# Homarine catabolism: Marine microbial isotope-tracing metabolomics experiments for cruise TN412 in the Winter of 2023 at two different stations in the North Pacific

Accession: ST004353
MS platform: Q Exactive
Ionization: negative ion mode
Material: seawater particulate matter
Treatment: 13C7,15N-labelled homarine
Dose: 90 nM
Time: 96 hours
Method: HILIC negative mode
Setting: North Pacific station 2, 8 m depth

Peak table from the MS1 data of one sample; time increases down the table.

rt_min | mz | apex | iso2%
1.16 | 93.018 | 4.5e4 | -
1.18 | 118.040 | 4.3e5 | -
1.18 | 115.050 | 6.9e4 | -
1.18 | 134.059 | 6.6e4 | -
1.18 | 119.035 | 6.5e4 | -
1.18 | 188.057 | 6.3e4 | -
1.18 | 203.093 | 5.2e4 | -
1.18 | 471.943 | 4.9e4 | -
1.18 | 96.976 | 4.5e4 | -
1.20 | 122.035 | 3.6e5 | -
1.20 | 61.027 | 7.8e4 | -
1.20 | 94.040 | 7.3e4 | -
1.20 | 93.045 | 6.3e4 | -
1.20 | 135.970 | 5.4e4 | -
1.20 | 112.051 | 4.8e4 | -
1.20 | 117.019 | 4.7e4 | -
1.21 | 73.016 | 6.9e4 | -
1.21 | 139.050 | 4.9e4 | -
1.23 | 165.041 | 4.8e4 | -
1.23 | 137.071 | 4.7e4 | -
1.24 | 239.140 | 5.1e4 | -
1.27 | 429.073 | 7.8e4 | -
1.29 | 426.968 | 2.7e5 | -
1.29 | 265.148 | 8.5e4 | -
1.29 | 443.089 | 4.5e4 | -
1.30 | 79.029 | 9.6e4 | -
1.30 | 150.030 | 6.8e4 | -
1.30 | 196.062 | 5.9e4 | -
1.30 | 119.048 | 5.5e4 | -
1.30 | 87.008 | 4.8e4 | -
1.33 | 351.045 | 3.3e5 | -
1.33 | 365.060 | 1.4e5 | -
1.35 | 142.040 | 7.3e4 | -
1.35 | 166.062 | 7.1e4 | -
1.35 | 178.062 | 6.6e4 | -
1.35 | 159.030 | 5.4e4 | -
1.35 | 331.059 | 5.3e4 | -
1.35 | 191.057 | 5.0e4 | -
1.35 | 149.082 | 5.0e4 | -
1.35 | 93.028 | 4.9e4 | -
1.35 | 218.105 | 4.5e4 | -
1.37 | 61.001 | 3.5e5 | -
1.37 | 343.228 | 7.4e4 | -
1.37 | 253.217 | 5.8e4 | -
1.37 | 250.037 | 4.5e4 | -
1.38 | 315.197 | 3.4e5 | -
1.38 | 315.064 | 1.8e5 | -
1.38 | 300.980 | 1.1e5 | -
1.38 | 123.019 | 6.0e4 | -
1.40 | 227.201 | 3.7e5 | -
1.40 | 301.048 | 3.1e5 | -
1.40 | 149.046 | 1.7e5 | -
1.40 | 61.017 | 1.5e5 | -
1.40 | 190.073 | 1.1e5 | -
1.40 | 165.077 | 1.0e5 | -
1.40 | 239.129 | 7.8e4 | -
1.40 | 137.046 | 7.5e4 | -
1.40 | 78.918 | 7.2e4 | -
1.40 | 73.016 | 6.4e4 | -
1.40 | 85.040 | 6.1e4 | -
1.40 | 379.076 | 6.0e4 | -
1.40 | 445.212 | 5.9e4 | -
1.40 | 100.001 | 4.6e4 | -
1.41 | 168.989 | 2.0e5 | -
1.41 | 146.071 | 1.9e5 | -
1.41 | 293.212 | 1.7e5 | -
1.41 | 287.032 | 1.7e5 | -
1.41 | 251.202 | 1.6e5 | -
1.41 | 387.170 | 1.3e5 | -
1.41 | 295.228 | 1.2e5 | -
1.41 | 212.979 | 1.2e5 | -
1.41 | 148.062 | 9.7e4 | -
1.41 | 275.202 | 9.6e4 | -
1.41 | 287.165 | 9.5e4 | -
1.41 | 61.027 | 8.4e4 | -
1.41 | 309.171 | 8.0e4 | -
1.41 | 169.051 | 6.4e4 | -
1.41 | 189.089 | 5.5e4 | -
1.43 | 236.096 | 4.2e5 | -
1.43 | 273.186 | 1.2e5 | -
1.43 | 290.185 | 9.6e4 | -
1.43 | 194.061 | 5.8e4 | -
1.44 | 225.186 | 2.8e5 | -
1.44 | 208.059 | 1.1e5 | -
1.44 | 215.165 | 9.5e4 | -
1.44 | 360.227 | 6.8e4 | -
1.44 | 228.205 | 6.8e4 | -
1.44 | 299.202 | 5.6e4 | -
1.46 | 231.139 | 4.2e5 | -
1.46 | 285.207 | 3.9e5 | -
1.46 | 293.176 | 3.5e5 | -
1.46 | 237.035 | 2.9e5 | -
1.46 | 221.154 | 9.2e4 | -
1.46 | 204.089 | 8.6e4 | -
1.46 | 330.984 | 7.0e4 | -
1.46 | 327.160 | 6.8e4 | -
1.46 | 319.228 | 5.8e4 | -
1.46 | 148.112 | 5.1e4 | -
1.46 | 243.100 | 4.8e4 | -
1.47 | 289.181 | 5.2e5 | -
1.47 | 313.181 | 3.2e5 | -
1.47 | 329.176 | 2.8e5 | -
1.47 | 205.123 | 2.8e5 | -
1.47 | 335.223 | 2.7e5 | -
1.47 | 223.170 | 1.2e5 | -
1.47 | 202.073 | 1.1e5 | -
1.47 | 316.200 | 8.0e4 | -
1.47 | 241.181 | 4.8e4 | -
1.49 | 373.202 | 7.5e4 | -
1.49 | 357.207 | 6.4e4 | -
1.49 | 297.171 | 5.8e4 | -
1.49 | 219.139 | 5.6e4 | -
1.49 | 377.983 | 5.4e4 | -
1.49 | 112.998 | 5.4e4 | -
1.49 | 233.155 | 5.2e4 | -
1.49 | 87.008 | 5.2e4 | -
1.49 | 251.052 | 4.8e4 | -
1.49 | 117.019 | 4.7e4 | -
1.50 | 337.239 | 4.0e5 | -
1.50 | 307.192 | 3.3e5 | -
1.50 | 359.223 | 2.1e5 | -
1.50 | 311.223 | 2.0e5 | -
1.50 | 185.154 | 2.0e5 | -
1.50 | 214.080 | 1.6e5 | -
1.50 | 213.186 | 1.2e5 | -
1.50 | 259.192 | 1.1e5 | -
1.50 | 375.218 | 1.0e5 | -
1.50 | 325.230 | 9.3e4 | -
1.50 | 197.154 | 8.6e4 | -
1.50 | 124.001 | 7.6e4 | -
1.50 | 195.139 | 5.3e4 | -
1.50 | 212.132 | 4.9e4 | -
1.52 | 61.001 | 4.8e5 | -
1.52 | 345.171 | 2.2e5 | -
1.52 | 305.176 | 1.8e5 | -
1.52 | 61.115 | 1.8e5 | -
1.52 | 295.192 | 1.2e5 | -
1.52 | 247.134 | 9.9e4 | -
1.52 | 336.227 | 9.6e4 | -
1.52 | 355.190 | 9.4e4 | -
1.52 | 171.009 | 8.6e4 | -
1.52 | 203.013 | 7.5e4 | -
1.52 | 311.187 | 6.0e4 | -
1.52 | 139.017 | 4.7e4 | -
1.53 | 179.071 | 1.3e5 | -
1.53 | 266.184 | 1.2e5 | -
1.53 | 329.128 | 1.2e5 | -
1.53 | 191.107 | 1.1e5 | -
1.53 | 401.088 | 8.9e4 | -
1.53 | 193.123 | 8.7e4 | -
1.53 | 335.187 | 7.1e4 | -
1.53 | 249.150 | 5.8e4 | -
1.53 | 239.105 | 5.6e4 | -
1.53 | 283.637 | 4.8e4 | -
1.55 | 323.223 | 3.5e5 | -
1.55 | 162.982 | 2.2e5 | -
1.55 | 355.249 | 2.2e5 | -
1.55 | 118.992 | 1.4e5 | -
1.55 | 245.155 | 9.3e4 | -
1.55 | 187.133 | 9.0e4 | -
1.55 | 115.029 | 8.5e4 | -
1.55 | 164.046 | 7.4e4 | -
1.55 | 303.160 | 7.3e4 | -
1.55 | 335.213 | 6.6e4 | -
1.55 | 115.050 | 6.2e4 | -
1.55 | 114.935 | 6.0e4 | -
1.55 | 311.168 | 5.4e4 | -
1.55 | 187.073 | 5.1e4 | -
1.55 | 137.071 | 5.0e4 | -
1.55 | 155.035 | 4.7e4 | -
1.56 | 363.182 | 2.7e5 | -
1.56 | 211.912 | 7.2e4 | -
1.56 | 215.009 | 6.6e4 | -
1.56 | 353.174 | 6.3e4 | -
1.56 | 119.010 | 6.2e4 | -
1.56 | 203.093 | 6.1e4 | -
1.58 | 61.017 | 4.0e5 | -
1.58 | 167.107 | 2.3e5 | -
1.58 | 325.202 | 1.5e5 | -
1.58 | 233.118 | 1.2e5 | -
1.58 | 195.051 | 1.0e5 | -
1.58 | 391.213 | 8.4e4 | -
1.58 | 207.567 | 8.0e4 | -
1.58 | 321.171 | 7.8e4 | -
1.58 | 249.087 | 7.6e4 | -
1.58 | 225.113 | 7.6e4 | -
1.58 | 371.185 | 7.2e4 | -
1.58 | 169.123 | 6.7e4 | -
1.59 | 350.206 | 3.0e5 | -
1.59 | 283.192 | 2.8e5 | -
1.59 | 281.176 | 2.4e5 | -
1.59 | 173.005 | 2.0e5 | -
1.59 | 361.166 | 1.7e5 | -
1.59 | 96.987 | 1.5e5 | -
1.59 | 348.190 | 1.4e5 | -
1.59 | 323.186 | 1.1e5 | -
1.59 | 275.129 | 7.1e4 | -
1.59 | 389.197 | 5.7e4 | -
1.59 | 212.236 | 5.6e4 | -
1.59 | 219.102 | 5.3e4 | -
1.59 | 349.166 | 5.1e4 | -
1.59 | 165.040 | 4.7e4 | -
1.61 | 61.017 | 5.2e5 | -
1.61 | 279.160 | 4.0e5 | -
1.61 | 173.118 | 1.8e5 | -
1.61 | 277.145 | 1.7e5 | -
1.61 | 353.234 | 1.5e5 | -
1.61 | 221.118 | 9.8e4 | -
1.61 | 96.976 | 6.0e4 | -
1.61 | 293.140 | 6.0e4 | -
1.61 | 299.165 | 5.3e4 | -
1.61 | 111.044 | 4.8e4 | -
1.61 | 146.046 | 4.8e4 | -
1.61 | 99.044 | 4.5e4 | -
1.62 | 61.002 | 1.6e5 | -
1.62 | 121.101 | 1.2e5 | -
1.62 | 211.134 | 8.3e4 | -
1.62 | 155.107 | 4.7e4 | -
1.64 | 194.043 | 4.8e5 | -
1.64 | 206.559 | 1.5e5 | -
1.64 | 379.176 | 1.3e5 | -
1.64 | 235.134 | 1.2e5 | -
1.64 | 201.089 | 6.4e4 | -
1.64 | 377.234 | 5.9e4 | -
1.64 | 134.046 | 5.4e4 | -
1.64 | 221.082 | 4.8e4 | -
1.64 | 137.060 | 4.6e4 | -
1.65 | 129.015 | 1.1e5 | -
1.65 | 313.145 | 8.0e4 | -
1.67 | 131.035 | 4.4e5 | -
1.67 | 327.218 | 2.6e5 | -
1.67 | 187.062 | 1.3e5 | -
1.67 | 119.024 | 1.2e5 | -
1.67 | 199.097 | 1.1e5 | -
1.67 | 199.134 | 9.6e4 | -
1.67 | 279.124 | 8.3e4 | -
1.67 | 138.030 | 6.6e4 | -
1.67 | 121.065 | 4.9e4 | -
1.67 | 176.082 | 4.8e4 | -
1.67 | 319.155 | 4.7e4 | -
1.68 | 177.091 | 2.6e5 | -
1.68 | 195.102 | 9.8e4 | -
1.68 | 227.092 | 5.3e4 | -
1.68 | 188.057 | 4.9e4 | -
1.70 | 73.016 | 6.0e4 | -
1.70 | 137.046 | 5.7e4 | -
1.70 | 193.073 | 5.6e4 | -
1.70 | 101.023 | 5.1e4 | -
1.70 | 314.900 | 5.0e4 | -
1.72 | 230.936 | 5.8e4 | -
1.72 | 271.086 | 4.9e4 | -
1.73 | 297.171 | 1.9e5 | -
1.73 | 207.102 | 1.6e5 | -
1.73 | 173.022 | 1.6e5 | -
1.73 | 153.091 | 7.5e4 | -
1.73 | 71.013 | 6.7e4 | -
1.73 | 328.222 | 5.3e4 | -
1.75 | 283.155 | 7.8e4 | -
1.76 | 319.140 | 4.4e5 | -
1.76 | 365.197 | 3.5e5 | -
1.76 | 295.155 | 1.5e5 | -
1.76 | 179.034 | 1.1e5 | -
1.76 | 163.076 | 1.0e5 | -
1.76 | 159.102 | 7.0e4 | -
1.76 | 311.140 | 5.9e4 | -
1.78 | 141.091 | 1.3e5 | -
1.78 | 419.208 | 1.1e5 | -
1.78 | 352.221 | 1.1e5 | -
1.78 | 151.076 | 8.5e4 | -
1.78 | 223.134 | 7.8e4 | -
1.78 | 213.022 | 4.8e4 | -
1.79 | 214.968 | 3.0e5 | -
1.79 | 277.156 | 2.9e5 | -
1.81 | 216.965 | 8.1e4 | -
1.81 | 109.065 | 4.8e4 | -
1.82 | 185.082 | 1.5e5 | -
1.82 | 314.209 | 8.3e4 | -
1.82 | 185.118 | 6.4e4 | -
1.82 | 160.084 | 6.3e4 | -
1.82 | 300.980 | 4.6e4 | -
1.82 | 111.044 | 4.6e4 | -
1.84 | 139.075 | 4.5e5 | -
1.84 | 183.102 | 1.4e5 | -
1.84 | 115.050 | 5.6e4 | -
1.84 | 137.096 | 5.5e4 | -
1.85 | 197.081 | 3.4e5 | -
1.85 | 159.007 | 9.1e4 | -
1.85 | 165.019 | 7.0e4 | -
1.85 | 267.124 | 4.5e4 | -
1.87 | 61.001 | 2.2e5 | -
1.87 | 157.010 | 1.3e5 | -
1.87 | 291.160 | 1.2e5 | -
1.87 | 117.928 | 5.8e4 | -
1.87 | 244.168 | 4.4e4 | -
1.88 | 160.911 | 4.6e4 | -
1.88 | 211.133 | 4.5e4 | -
1.90 | 117.091 | 1.4e5 | -
1.90 | 155.071 | 9.0e4 | -
1.90 | 201.149 | 7.2e4 | -
1.90 | 158.911 | 5.5e4 | -
1.90 | 253.108 | 5.1e4 | -
1.91 | 242.176 | 1.9e5 | -
1.91 | 209.118 | 1.2e5 | -
1.91 | 314.900 | 6.7e4 | -
1.91 | 239.105 | 5.9e4 | -
1.91 | 96.969 | 5.0e4 | -
1.91 | 329.233 | 4.7e4 | -
1.93 | 185.027 | 5.8e4 | -
1.93 | 225.077 | 4.8e4 | -
1.94 | 137.060 | 2.3e5 | -
1.94 | 155.035 | 6.0e4 | -
1.94 | 289.145 | 5.6e4 | -
1.94 | 200.057 | 5.6e4 | -
1.94 | 241.108 | 4.9e4 | -
1.96 | 213.963 | 5.0e5 | -
1.96 | 207.012 | 4.4e5 | -
1.96 | 171.102 | 2.9e5 | -
1.96 | 181.086 | 2.5e5 | -
1.96 | 112.984 | 2.4e5 | -
1.96 | 261.128 | 1.5e5 | -
1.96 | 145.086 | 1.0e5 | -
1.96 | 135.044 | 7.1e4 | -
1.96 | 173.118 | 5.9e4 | -
1.99 | 124.001 | 6.7e4 | -
1.99 | 176.057 | 4.6e4 | -
2.01 | 263.140 | 1.2e5 | -
2.01 | 127.075 | 6.1e4 | -
2.01 | 125.071 | 4.9e4 | -
2.01 | 159.030 | 4.7e4 | -
2.02 | 227.092 | 4.7e5 | -
2.02 | 129.055 | 1.8e5 | -
2.02 | 202.073 | 1.1e5 | -
2.02 | 300.193 | 9.2e4 | -
2.02 | 187.073 | 4.6e4 | -
2.04 | 61.027 | 9.3e4 | -
2.04 | 211.073 | 6.8e4 | -
2.04 | 117.020 | 6.4e4 | -
2.04 | 166.061 | 6.2e4 | -
2.04 | 87.008 | 6.1e4 | -
2.04 | 196.062 | 5.7e4 | -
2.04 | 143.035 | 5.6e4 | -
2.04 | 131.043 | 5.6e4 | -
2.04 | 201.089 | 5.1e4 | -
2.04 | 139.062 | 4.5e4 | -
2.05 | 80.011 | 5.1e5 | -
2.05 | 80.964 | 5.0e5 | -
2.05 | 108.056 | 2.0e5 | -
2.05 | 108.019 | 1.9e5 | -
2.05 | 179.034 | 8.4e4 | -
2.05 | 118.903 | 6.8e4 | -
2.05 | 116.906 | 6.3e4 | -
2.05 | 369.228 | 5.8e4 | -
2.05 | 211.097 | 5.0e4 | -
2.05 | 176.082 | 4.5e4 | -
2.07 | 300.182 | 1.5e5 | -
2.07 | 224.985 | 1.2e5 | -
2.07 | 138.030 | 6.2e4 | -
2.07 | 179.057 | 5.6e4 | -
2.07 | 238.128 | 5.5e4 | -
2.07 | 229.084 | 4.7e4 | -
2.08 | 125.060 | 1.9e5 | -
2.08 | 154.086 | 8.7e4 | -
2.10 | 199.007 | 4.2e5 | -
2.10 | 229.156 | 3.6e5 | -
2.11 | 193.108 | 1.8e5 | -
2.11 | 377.983 | 5.8e4 | -
2.11 | 312.914 | 5.5e4 | -
2.11 | 187.133 | 5.1e4 | -
2.13 | 129.055 | 1.5e5 | -
2.13 | 105.055 | 1.4e5 | -
2.13 | 137.023 | 1.2e5 | -
2.13 | 330.204 | 6.8e4 | -
2.13 | 146.965 | 4.9e4 | -
2.14 | 149.060 | 3.8e5 | -
2.16 | 367.213 | 4.5e5 | -
2.16 | 138.019 | 1.5e5 | -
2.16 | 180.033 | 1.3e5 | -
2.16 | 316.167 | 6.4e4 | -
2.17 | 300.980 | 8.2e4 | -
2.17 | 471.943 | 7.9e4 | -
2.17 | 389.196 | 5.1e4 | -
2.17 | 148.112 | 4.5e4 | -
2.19 | 287.129 | 9.6e4 | -
2.19 | 215.092 | 9.2e4 | -
2.19 | 185.118 | 9.1e4 | -
2.20 | 83.013 | 1.7e5 | -
2.20 | 283.119 | 1.5e5 | -
2.20 | 368.216 | 1.2e5 | -
2.22 | 93.018 | 1.4e5 | -
2.22 | 305.125 | 1.3e5 | -
2.22 | 78.918 | 5.3e4 | -
2.23 | 66.009 | 5.1e5 | -
2.23 | 74.990 | 4.3e5 | -
2.23 | 192.033 | 3.8e5 | -
2.23 | 122.035 | 3.3e5 | -
2.23 | 92.020 | 2.4e5 | -
2.23 | 138.066 | 2.1e5 | -
2.23 | 93.000 | 1.6e5 | -
2.23 | 247.112 | 1.1e5 | -
2.23 | 213.043 | 7.9e4 | -
